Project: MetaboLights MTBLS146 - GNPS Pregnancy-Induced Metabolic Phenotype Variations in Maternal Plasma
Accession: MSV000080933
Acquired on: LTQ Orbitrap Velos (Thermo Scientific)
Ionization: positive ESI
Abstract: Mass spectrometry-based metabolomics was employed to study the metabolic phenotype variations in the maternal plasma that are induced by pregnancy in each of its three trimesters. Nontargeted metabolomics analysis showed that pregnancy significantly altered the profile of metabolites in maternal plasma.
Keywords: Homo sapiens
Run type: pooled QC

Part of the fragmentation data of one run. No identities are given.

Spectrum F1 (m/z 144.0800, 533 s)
67.0259; 3 / 85.1080; 7
98.1008; 15 / 100.1293; 3
112.1284; 32 / 115.0123; 3
116.1554; 17 / 127.1302; 100
130.1365; 6

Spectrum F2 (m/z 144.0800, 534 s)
88.0954; 3 / 98.1264; 16
99.0689; 14 / 100.9727; 8
111.0545; 6 / 112.1198; 31
116.1275; 6 / 117.0797; 21
118.0881; 3 / 126.1074; 14
127.1424; 100

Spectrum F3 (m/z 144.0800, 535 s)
84.9911; 9 / 100.0009; 3
101.0029; 6 / 102.0626; 3
108.9962; 2 / 111.0599; 6
112.1425; 26 / 114.0359; 4
117.1445; 30 / 126.1576; 10
127.1311; 100 / 130.9939; 3

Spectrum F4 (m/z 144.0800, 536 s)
84.1187; 11 / 85.0965; 4
99.1086; 28 / 100.9967; 3
109.1207; 3 / 112.0715; 43
116.1384; 19 / 117.1100; 24
118.0445; 6 / 126.0938; 14
127.0113; 100 / 129.0564; 4

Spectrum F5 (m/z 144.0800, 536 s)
84.1169; 20 / 98.1378; 15
101.0958; 6 / 102.1087; 12
112.1351; 76 / 113.0668; 4
114.0435; 4 / 116.1126; 22
117.0811; 22 / 127.1534; 100

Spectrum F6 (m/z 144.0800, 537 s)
99.1275; 29 / 101.0466; 8
102.0861; 6 / 109.1299; 3
112.1380; 38 / 115.0345; 2
126.1542; 14 / 127.1157; 100
128.0441; 2

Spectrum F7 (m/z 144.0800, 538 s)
85.1127; 3 / 88.0827; 6
98.1078; 31 / 99.0915; 36
99.9681; 3 / 100.9991; 4
102.1013; 6 / 111.0751; 5
112.0899; 44 / 113.1490; 3
116.1393; 9 / 117.0962; 10
126.1589; 22 / 127.0348; 100

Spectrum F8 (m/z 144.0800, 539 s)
71.1036; 3 / 84.1168; 15
85.0263; 7 / 88.1103; 6
98.0597; 22 / 99.1324; 30
99.9510; 4 / 101.1297; 4
111.1149; 3 / 112.0812; 48
116.1389; 12 / 117.1248; 10
126.1139; 17 / 127.0349; 100

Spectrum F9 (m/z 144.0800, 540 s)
85.0592; 6 / 98.1051; 24
99.0735; 30 / 101.1180; 2
102.1168; 5 / 109.1086; 6
111.1371; 4 / 112.0983; 43
113.1341; 4 / 116.1345; 10
126.1087; 15 / 127.0482; 100

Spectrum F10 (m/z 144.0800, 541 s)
85.0562; 3 / 98.0741; 21
99.0231; 37 / 100.9921; 3
102.0758; 5 / 112.0700; 49
115.1269; 2 / 126.1068; 16
127.0557; 100

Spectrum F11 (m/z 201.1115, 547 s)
111.1144; 25 / 129.0926; 88
147.1026; 8 / 155.1611; 7
157.1357; 2 / 165.1830; 2
169.0955; 6 / 171.0771; 3
173.1474; 5 / 183.1337; 100
184.0782; 3

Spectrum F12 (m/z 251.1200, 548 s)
174.9841; 2 / 190.9911; 6
193.1630; 3 / 205.0405; 7
206.2359; 4 / 207.0177; 6
209.1404; 3 / 218.9734; 26
222.9853; 100 / 233.1904; 14
237.0879; 3

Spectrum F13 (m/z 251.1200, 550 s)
191.0682; 7 / 205.0796; 8
207.1378; 7 / 209.0283; 5
215.1881; 3 / 219.0055; 18
222.9971; 100 / 224.1552; 3
233.1664; 11 / 237.0317; 3

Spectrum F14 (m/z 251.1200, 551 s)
175.0143; 2 / 191.0310; 5
193.1129; 2 / 204.9883; 9
206.2375; 4 / 207.1156; 4
209.0776; 5 / 218.9361; 20
222.9609; 100 / 233.1391; 13
236.9759; 3

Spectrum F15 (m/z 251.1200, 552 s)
191.0062; 5 / 204.9912; 9
207.0290; 5 / 208.8604; 4
218.9625; 19 / 221.1148; 2
223.0114; 100 / 233.1320; 12
236.9833; 3

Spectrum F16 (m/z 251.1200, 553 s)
175.0544; 2 / 191.0096; 5
204.9509; 10 / 207.0408; 7
208.9399; 4 / 218.9785; 21
222.9983; 100 / 233.0661; 12
237.0404; 2

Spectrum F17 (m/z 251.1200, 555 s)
190.9751; 4 / 204.9443; 9
207.0432; 7 / 209.0993; 4
219.0524; 20 / 221.1210; 2
222.9911; 100 / 233.1894; 12
237.0683; 2

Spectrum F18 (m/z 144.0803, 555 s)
85.0374; 8 / 98.1158; 53
99.0931; 30 / 100.0567; 6
101.0753; 25 / 102.1152; 12
103.0890; 4 / 112.0534; 100
113.0268; 7 / 115.0647; 9
116.0989; 23 / 117.1078; 7
126.1139; 34 / 127.0469; 89

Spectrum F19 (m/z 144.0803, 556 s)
84.0831; 26 / 85.0452; 6
98.0691; 31 / 99.0783; 29
100.9901; 15 / 102.1024; 9
109.0846; 5 / 111.0570; 6
112.0924; 67 / 113.0602; 7
116.0610; 20 / 117.1213; 7
126.0350; 21 / 127.0177; 100

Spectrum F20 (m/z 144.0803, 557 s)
99.0303; 23 / 100.1402; 5
101.0075; 17 / 102.1277; 6
103.0454; 5 / 111.1176; 4
112.0708; 67 / 113.0606; 7
114.9460; 12 / 117.0985; 9
126.0689; 19 / 127.0732; 100
127.9497; 4

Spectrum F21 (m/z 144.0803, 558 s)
85.0937; 6 / 98.1135; 41
99.0943; 34 / 100.1176; 8
101.0418; 19 / 102.0568; 7
103.0373; 2 / 112.0672; 79
113.0558; 5 / 114.0952; 4
115.0006; 9 / 117.1541; 9
126.0969; 25 / 127.0664; 100

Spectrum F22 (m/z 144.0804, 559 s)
85.0935; 6 / 87.9988; 5
100.1252; 7 / 101.0504; 19
102.1001; 12 / 103.0401; 6
111.1261; 8 / 112.0745; 92
113.0791; 5 / 115.0258; 9
116.1536; 24 / 117.0718; 9
126.0730; 30 / 127.0732; 100

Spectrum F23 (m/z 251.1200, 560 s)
147.0752; 4 / 191.0093; 5
204.9542; 15 / 206.9999; 5
209.0133; 4 / 219.0056; 17
223.0121; 100 / 233.1151; 12
237.0872; 3

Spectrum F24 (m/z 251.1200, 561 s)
147.0340; 4 / 190.9568; 5
204.9962; 14 / 207.0796; 5
208.9945; 3 / 218.9690; 18
222.9991; 100 / 233.0920; 11
237.0235; 2

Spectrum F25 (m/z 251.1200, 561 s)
147.0402; 3 / 191.0139; 4
205.0074; 12 / 207.0614; 7
209.0096; 3 / 218.9978; 18
223.0290; 100 / 233.1519; 10
237.1546; 2

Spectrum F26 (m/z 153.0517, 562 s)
79.1143; 2 / 81.1081; 3
83.0688; 4 / 95.1172; 4
97.0801; 4 / 107.0921; 14
111.1301; 19 / 121.0387; 100
123.1109; 5 / 125.1178; 35
135.0626; 79 / 136.0563; 6
139.1403; 8

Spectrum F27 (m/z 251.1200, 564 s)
147.0844; 3 / 191.0070; 4
204.9920; 10 / 206.1524; 2
207.1026; 6 / 209.0478; 3
218.9930; 17 / 223.0205; 100
233.1746; 10

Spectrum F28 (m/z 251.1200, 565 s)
147.0902; 3 / 191.0182; 6
204.9949; 11 / 206.1126; 3
207.0228; 6 / 209.0664; 4
219.0071; 19 / 223.0091; 100
233.0591; 8 / 236.8710; 2

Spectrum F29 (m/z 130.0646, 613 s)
84.0847; 100 / 85.0959; 11
86.0688; 12 / 86.9552; 22
88.0536; 15 / 98.0980; 11
99.1348; 8 / 102.1104; 34
103.1249; 11 / 112.0935; 24
113.1550; 17

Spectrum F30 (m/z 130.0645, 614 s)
84.1051; 100 / 86.1192; 9
87.0715; 26 / 99.0912; 5
100.0429; 2 / 101.0334; 5
102.1123; 37 / 103.1255; 9
113.0848; 15

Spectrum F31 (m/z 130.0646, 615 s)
74.0707; 31 / 84.1036; 100
85.0054; 10 / 86.0859; 15
86.9727; 25 / 88.1258; 14
97.0705; 4 / 98.1083; 13
99.1106; 6 / 100.0728; 5
101.0508; 6 / 102.0822; 30
112.1119; 24

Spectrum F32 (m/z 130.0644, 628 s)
56.8889; 4 / 68.0906; 5
87.0821; 100 / 107.0264; 5
109.1387; 6 / 110.1175; 4
116.1164; 3

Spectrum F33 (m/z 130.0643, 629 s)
84.0979; 100 / 84.9996; 9
86.0994; 11 / 87.0487; 23
98.0813; 11 / 99.0710; 10
112.1343; 18 / 113.1326; 16

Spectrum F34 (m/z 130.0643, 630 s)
56.0822; 9 / 71.0596; 8
74.1033; 74 / 86.0429; 44
87.0372; 100 / 97.0088; 6
99.1109; 49 / 101.0364; 13
110.0758; 2 / 112.1469; 91
115.1331; 11 / 127.1287; 10

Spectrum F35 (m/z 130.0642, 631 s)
70.0652; 6 / 86.0636; 21
87.0327; 37 / 100.1057; 8
102.1393; 100

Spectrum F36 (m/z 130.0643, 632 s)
56.0248; 8 / 70.0320; 4
85.0682; 42 / 86.0902; 71
87.0848; 100 / 91.0318; 9
98.0369; 82 / 98.9735; 26
100.0158; 21 / 101.1097; 9
103.0190; 11 / 110.1063; 4
112.1363; 87 / 113.0761; 62

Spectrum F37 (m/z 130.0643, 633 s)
69.0411; 3 / 71.1013; 2
84.0916; 100 / 85.0440; 8
86.0393; 21 / 87.0822; 23
98.1211; 6 / 99.1088; 4
101.1360; 3 / 102.1089; 36
103.1204; 5 / 116.1108; 2

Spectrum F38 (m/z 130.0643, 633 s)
58.0652; 4 / 84.0903; 100
86.1037; 11 / 87.0460; 29
88.1235; 14 / 98.1088; 9
99.1259; 10 / 100.0704; 2
100.9911; 2 / 103.1355; 9
105.0960; 2 / 113.1477; 13

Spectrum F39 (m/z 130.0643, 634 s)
58.0690; 3 / 84.0485; 100
85.0484; 7 / 87.0274; 23
88.1013; 19 / 99.0989; 7
101.0820; 6 / 102.0717; 44
112.0894; 30 / 114.1467; 3

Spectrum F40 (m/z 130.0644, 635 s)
70.0341; 18 / 70.9739; 5
73.0823; 2 / 74.0756; 44
86.0515; 33 / 87.1080; 86
97.0949; 3 / 100.1049; 2
101.0704; 4 / 102.1340; 100
103.1266; 10 / 115.0244; 10

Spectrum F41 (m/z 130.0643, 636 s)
70.0589; 3 / 84.0803; 100
85.1001; 7 / 86.1218; 16
87.0420; 22 / 98.1164; 7
99.0589; 3 / 100.0485; 4
103.1011; 3 / 121.1022; 3

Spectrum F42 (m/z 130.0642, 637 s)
70.0697; 6 / 84.0856; 100
86.0877; 11 / 86.8965; 31
91.1138; 5 / 102.1283; 44
112.0715; 17 / 113.1063; 18
115.0004; 2

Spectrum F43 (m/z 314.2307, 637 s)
135.1555; 12 / 153.1342; 20
171.1881; 2 / 255.2367; 100

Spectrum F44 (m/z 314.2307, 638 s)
135.1605; 13 / 144.1332; 3
153.1719; 19 / 171.1328; 2
255.2404; 100

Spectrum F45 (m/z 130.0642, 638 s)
84.0941; 100 / 86.1215; 11
87.0796; 23 / 102.1255; 33
103.0628; 3 / 110.1344; 3

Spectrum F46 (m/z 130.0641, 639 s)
84.0995; 100 / 86.0585; 12
87.0474; 25 / 98.0859; 12
103.0352; 2 / 114.0498; 2

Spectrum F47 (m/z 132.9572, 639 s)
87.0282; 11 / 88.0093; 6
88.9528; 100 / 90.0319; 3
100.9939; 73 / 105.0819; 100
106.1385; 4 / 115.1411; 3

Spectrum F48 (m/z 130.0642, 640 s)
69.0000; 2 / 77.0802; 3
87.0736; 73 / 99.1208; 16
102.0803; 100 / 103.1325; 7
112.1247; 39 / 113.1190; 30
114.0100; 2

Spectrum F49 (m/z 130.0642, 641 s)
59.0761; 4 / 74.0553; 20
77.0361; 4 / 86.9771; 100
89.0925; 4 / 91.0933; 15
95.0945; 3 / 97.1343; 5
98.0872; 52 / 99.1143; 42
103.0962; 22 / 115.0604; 5
116.0674; 12 / 117.0260; 2

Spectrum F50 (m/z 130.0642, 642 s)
57.0475; 4 / 57.9168; 7
74.0752; 12 / 84.0551; 100
86.1057; 11 / 87.0821; 45
88.1093; 12 / 99.0464; 6
103.0293; 3

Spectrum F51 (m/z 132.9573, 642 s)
87.0596; 8 / 88.1096; 12
89.0049; 86 / 90.0652; 6
101.0576; 75 / 105.1348; 100
119.1429; 2

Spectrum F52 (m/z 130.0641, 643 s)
85.0809; 24 / 86.1043; 15
87.0075; 73 / 88.1217; 27
89.0783; 4 / 97.0087; 7
98.0933; 21 / 100.0812; 6
102.1167; 100 / 103.0577; 16
110.0701; 5 / 112.1081; 42
113.0730; 43 / 115.1279; 4

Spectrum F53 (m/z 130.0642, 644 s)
84.0962; 100 / 87.0550; 42
91.1267; 3 / 98.0815; 13
99.0679; 5 / 101.1016; 3
102.1193; 36

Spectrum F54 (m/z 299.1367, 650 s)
212.1781; 8 / 226.1852; 13
238.2086; 8 / 239.2090; 18
240.1948; 22 / 254.2233; 14
255.2633; 17 / 256.2260; 7
257.2332; 16 / 271.2661; 100
272.2444; 10 / 281.2508; 11
282.2040; 15 / 284.2266; 25

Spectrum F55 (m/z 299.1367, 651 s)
212.1487; 8 / 226.1303; 13
238.1581; 8 / 239.1864; 19
240.1583; 24 / 254.2203; 18
255.2176; 18 / 256.1593; 8
257.1999; 18 / 271.2245; 100
272.2261; 10 / 281.2269; 13
282.1956; 18 / 284.1858; 31

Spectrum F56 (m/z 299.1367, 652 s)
212.1349; 7 / 226.1776; 15
238.2063; 7 / 239.1551; 20
240.1834; 23 / 254.2082; 16
255.1953; 20 / 256.1933; 8
257.1660; 17 / 271.2045; 100
272.2074; 13 / 281.2534; 11
282.2021; 17 / 284.1828; 29

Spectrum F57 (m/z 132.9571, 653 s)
87.0689; 8 / 89.0072; 72
90.0017; 2 / 91.1037; 6
97.0005; 3 / 101.0634; 53
105.1004; 100 / 106.0233; 3
119.1375; 2

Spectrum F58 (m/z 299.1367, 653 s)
212.1769; 7 / 226.1394; 13
238.1692; 8 / 239.1533; 18
240.1664; 22 / 254.2059; 17
255.2023; 17 / 256.1804; 8
257.1811; 19 / 271.2097; 100
272.2033; 11 / 281.2326; 12
282.2063; 16 / 284.1820; 25

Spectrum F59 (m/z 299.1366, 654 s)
212.1847; 8 / 225.1432; 8
226.1503; 14 / 238.1849; 8
239.1559; 18 / 240.1853; 23
254.1938; 16 / 255.1932; 18
257.1828; 18 / 271.1965; 100
272.1835; 12 / 281.2289; 14
282.1843; 16 / 284.1564; 29

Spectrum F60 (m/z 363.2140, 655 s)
121.0816; 11 / 241.2039; 8
249.2338; 9 / 267.2387; 30
269.2571; 14 / 279.2477; 8
281.2453; 14 / 285.2577; 7
291.2462; 18 / 297.2653; 22
309.2758; 63 / 315.2854; 7
327.2972; 100 / 345.2821; 57

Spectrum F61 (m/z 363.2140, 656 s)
121.0848; 13 / 241.2015; 9
249.2120; 8 / 251.2111; 9
267.2231; 33 / 269.2330; 17
279.2219; 8 / 281.2204; 18
285.2144; 9 / 291.2296; 19
297.2611; 24 / 309.2624; 63
327.2475; 100 / 345.2812; 64

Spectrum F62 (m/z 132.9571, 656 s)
87.0901; 8 / 88.9972; 74
90.1013; 3 / 91.1288; 5
101.1324; 50 / 105.1044; 100

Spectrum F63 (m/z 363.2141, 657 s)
121.0918; 11 / 241.2213; 7
249.2372; 7 / 251.2025; 7
267.2599; 27 / 269.2554; 13
281.2193; 15 / 285.3148; 7
291.2395; 17 / 297.2665; 21
309.2427; 55 / 315.2791; 8
327.2881; 100 / 345.2720; 58

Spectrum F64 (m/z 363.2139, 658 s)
121.0789; 11 / 241.2061; 10
249.1865; 9 / 251.2206; 8
267.2424; 29 / 269.2416; 16
279.2686; 9 / 281.2394; 17
285.2503; 8 / 291.2477; 17
297.2475; 24 / 309.2701; 58
327.2855; 100 / 345.2566; 62

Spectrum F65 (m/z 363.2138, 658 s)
121.1201; 11 / 241.2289; 8
249.2583; 9 / 251.2630; 9
267.2540; 28 / 269.2959; 16
279.2760; 8 / 281.2546; 17
291.2726; 18 / 297.3015; 22
309.2893; 61 / 315.2766; 7
327.2876; 100 / 345.3303; 63

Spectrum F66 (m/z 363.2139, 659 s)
121.0724; 12 / 241.1888; 8
249.1790; 7 / 251.1797; 9
267.1950; 28 / 269.2337; 16
279.2471; 9 / 281.2254; 17
291.2525; 17 / 297.2305; 21
300.3570; 14 / 309.2696; 61
327.2647; 100 / 345.2783; 62

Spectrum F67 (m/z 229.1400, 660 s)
83.1057; 5 / 129.0839; 34
141.1719; 3 / 147.0395; 51
159.0152; 3 / 169.1987; 3
183.1916; 5 / 186.1328; 3
187.1833; 6 / 193.0979; 8
197.1727; 6 / 201.1234; 6
211.1147; 100 / 212.2094; 8

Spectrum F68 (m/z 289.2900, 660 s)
107.1213; 100 / 213.1768; 3
257.2428; 2

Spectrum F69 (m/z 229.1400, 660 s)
129.0760; 42 / 147.1683; 45
171.0548; 3 / 173.0458; 4
183.2161; 4 / 185.1310; 3
187.2298; 8 / 193.1162; 12
197.1808; 12 / 199.0603; 4
201.0923; 6 / 211.1304; 100
212.1707; 5 / 215.1050; 3

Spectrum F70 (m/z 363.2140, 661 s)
121.0976; 12 / 241.2220; 7
249.2603; 7 / 251.2383; 8
267.2448; 29 / 269.2749; 14
279.3324; 7 / 281.2722; 16
291.2947; 18 / 297.3098; 24
309.3122; 60 / 315.3314; 7
327.3076; 100 / 345.3318; 56

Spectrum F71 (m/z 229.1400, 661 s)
83.1048; 7 / 111.0829; 7
129.1005; 40 / 147.0489; 46
173.1881; 6 / 176.2083; 3
183.1349; 5 / 187.1707; 9
193.1448; 8 / 194.2321; 7
197.1529; 9 / 201.1859; 4
211.1203; 100 / 212.2021; 12

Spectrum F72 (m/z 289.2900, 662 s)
88.1094; 31 / 102.1314; 7
106.1416; 100 / 107.1024; 8
244.3079; 5

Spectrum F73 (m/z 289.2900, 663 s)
107.1214; 100 / 257.1396; 3
261.1339; 3 / 272.0035; 12

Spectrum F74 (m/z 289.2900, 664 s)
88.1435; 20 / 89.1539; 3
102.1651; 10 / 106.1462; 52
107.1310; 6 / 244.3671; 6
245.3885; 2 / 270.3805; 100
271.3860; 39

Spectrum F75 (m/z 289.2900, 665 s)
88.1157; 40 / 89.1268; 3
102.1307; 21 / 106.1393; 100
107.1370; 8 / 226.2603; 2
244.3059; 15 / 245.3047; 2
271.3252; 42

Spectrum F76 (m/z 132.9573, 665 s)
88.9699; 55 / 90.0475; 3
91.1199; 9 / 93.0946; 3
101.0448; 49 / 105.0820; 100
106.0530; 3

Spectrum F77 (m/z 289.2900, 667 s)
88.1279; 22 / 89.1367; 3
102.1562; 11 / 106.1377; 51
107.1295; 6 / 244.3682; 5
270.3894; 100 / 271.3681; 30

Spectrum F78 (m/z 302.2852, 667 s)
103.0976; 8 / 104.0881; 24
131.1400; 15 / 132.1265; 69
158.1478; 9 / 173.1509; 14
176.1601; 7 / 183.1812; 21
201.1750; 100 / 202.1883; 44
207.2541; 6 / 228.2651; 10
246.2757; 17 / 285.2645; 99

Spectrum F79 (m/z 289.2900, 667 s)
88.1081; 40 / 89.0862; 4
106.1236; 100 / 107.1313; 10

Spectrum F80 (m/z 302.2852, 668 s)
103.1102; 10 / 104.1056; 26
131.0854; 19 / 132.0814; 79
150.1284; 6 / 158.1270; 11
173.1216; 13 / 176.1608; 7
183.1481; 21 / 201.1893; 100
202.1590; 42 / 228.2426; 9
246.2580; 17 / 285.2360; 90

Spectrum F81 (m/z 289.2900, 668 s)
88.1209; 100 / 89.1186; 10
107.1247; 24 / 244.2934; 37

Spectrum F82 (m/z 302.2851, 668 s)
103.0727; 10 / 104.1018; 31
131.1052; 22 / 132.0867; 83
150.1021; 8 / 158.1503; 14
173.0809; 12 / 176.1495; 9
183.1342; 23 / 201.1473; 100
202.1170; 42 / 228.2285; 11
246.2486; 18 / 285.2289; 75

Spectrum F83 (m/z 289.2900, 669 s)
88.1248; 41 / 89.1014; 4
106.1072; 100 / 107.1145; 12
245.3105; 4

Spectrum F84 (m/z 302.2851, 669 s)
103.1184; 12 / 104.1151; 31
131.1467; 21 / 132.1255; 88
150.0933; 8 / 158.1451; 13
173.1324; 14 / 176.1855; 8
183.1548; 21 / 201.1737; 100
202.1576; 46 / 228.2612; 9
246.2586; 20 / 285.3025; 77

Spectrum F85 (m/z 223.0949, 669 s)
181.0715; 100 / 190.9252; 11
192.9670; 3 / 205.0869; 4
207.0110; 96 / 209.0230; 7

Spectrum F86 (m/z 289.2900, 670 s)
107.1234; 100 / 175.1972; 4
202.2459; 6 / 216.2746; 2
229.2481; 2 / 257.2478; 3
272.2535; 5

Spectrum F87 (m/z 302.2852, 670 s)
103.1129; 11 / 104.1110; 27
131.1108; 21 / 132.0935; 80
150.0773; 6 / 173.1381; 11
176.1426; 8 / 183.1346; 21
201.1606; 100 / 202.1284; 41
228.2026; 8 / 246.2623; 16
284.3372; 13 / 285.2480; 66

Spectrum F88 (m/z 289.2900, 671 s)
88.1251; 100 / 107.1260; 23

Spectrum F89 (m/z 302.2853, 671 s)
104.1168; 28 / 131.1261; 18
132.0841; 83 / 150.0771; 7
158.1366; 12 / 173.1176; 12
176.1375; 8 / 183.1492; 23
201.1024; 100 / 202.1225; 41
228.1889; 8 / 246.2566; 16
284.3494; 13 / 285.2548; 63

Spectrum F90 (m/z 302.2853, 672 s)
103.1014; 9 / 104.0893; 27
131.1023; 20 / 132.1113; 78
150.1072; 6 / 158.1510; 11
173.1663; 12 / 176.1420; 8
183.1540; 22 / 201.1623; 100
202.1519; 41 / 246.2754; 16
284.3372; 11 / 285.2340; 55

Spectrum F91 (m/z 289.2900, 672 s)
107.1402; 100 / 229.2875; 2
247.2807; 3 / 257.1585; 6
285.3555; 3
